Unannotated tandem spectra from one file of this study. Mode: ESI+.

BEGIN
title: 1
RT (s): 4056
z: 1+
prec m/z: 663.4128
mass, intensity
663.412, 744
543.169, 38
352.182, 52
351.183, 999
333.171, 41
307.185, 32
86.098, 53
END

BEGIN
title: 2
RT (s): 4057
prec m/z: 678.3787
mass, intensity
678.380, 441
660.365, 314
587.003, 57
520.767, 76
367.156, 999
366.147, 479
364.146, 125
348.138, 269
318.121, 56
290.098, 78
END

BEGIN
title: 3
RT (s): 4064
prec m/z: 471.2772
mass, intensity
471.271, 999
453.330, 132
427.278, 133
339.216, 135
248.096, 140
206.124, 107
173.132, 99
135.115, 140
93.069, 118
81.070, 110
END

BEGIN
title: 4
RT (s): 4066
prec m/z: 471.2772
mass, intensity
471.284, 999
412.200, 192
405.176, 125
399.286, 137
267.039, 133
233.103, 139
184.074, 174
159.116, 123
83.086, 165
46.065, 167
END

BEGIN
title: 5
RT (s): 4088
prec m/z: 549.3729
mass, intensity
549.375, 999
517.280, 79
506.268, 71
500.218, 158
456.234, 75
410.218, 51
387.245, 76
373.267, 102
83.083, 81
57.071, 64
END

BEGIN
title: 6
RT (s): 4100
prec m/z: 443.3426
mass, intensity
189.126, 96
175.110, 30
149.095, 999
95.086, 33
85.029, 52
END

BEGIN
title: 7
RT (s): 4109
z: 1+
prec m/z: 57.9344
mass, intensity
57.935, 999
44.049, 12
43.042, 73
42.034, 153
END

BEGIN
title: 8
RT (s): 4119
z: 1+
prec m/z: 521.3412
mass, intensity
521.337, 172
479.216, 999
461.204, 174
399.248, 32
381.237, 47
359.258, 56
353.229, 57
184.071, 33
104.106, 53
END

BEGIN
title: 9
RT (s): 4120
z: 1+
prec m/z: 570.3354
mass, intensity
570.337, 123
412.208, 183
312.117, 84
299.108, 68
239.093, 97
222.089, 86
184.071, 999
162.016, 63
104.107, 440
59.073, 260
END

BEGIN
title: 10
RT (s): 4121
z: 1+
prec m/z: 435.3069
mass, intensity
435.304, 999
417.221, 82
399.280, 139
285.186, 88
261.224, 120
205.121, 89
133.100, 84
122.104, 96
90.975, 121
81.069, 132
END

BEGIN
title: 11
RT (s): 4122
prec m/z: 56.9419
mass, intensity
57.288, 35
57.049, 46
56.965, 294
56.942, 144
56.187, 16
56.050, 166
55.971, 5
55.935, 999
END

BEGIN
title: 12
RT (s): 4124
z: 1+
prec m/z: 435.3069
mass, intensity
435.307, 999
417.299, 427
399.283, 411
376.156, 351
277.213, 353
184.072, 290
170.093, 348
133.100, 355
95.085, 362
58.064, 307
END

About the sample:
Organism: Homo sapiens
Mass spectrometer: 6545 Q-TOF LC/MS
Study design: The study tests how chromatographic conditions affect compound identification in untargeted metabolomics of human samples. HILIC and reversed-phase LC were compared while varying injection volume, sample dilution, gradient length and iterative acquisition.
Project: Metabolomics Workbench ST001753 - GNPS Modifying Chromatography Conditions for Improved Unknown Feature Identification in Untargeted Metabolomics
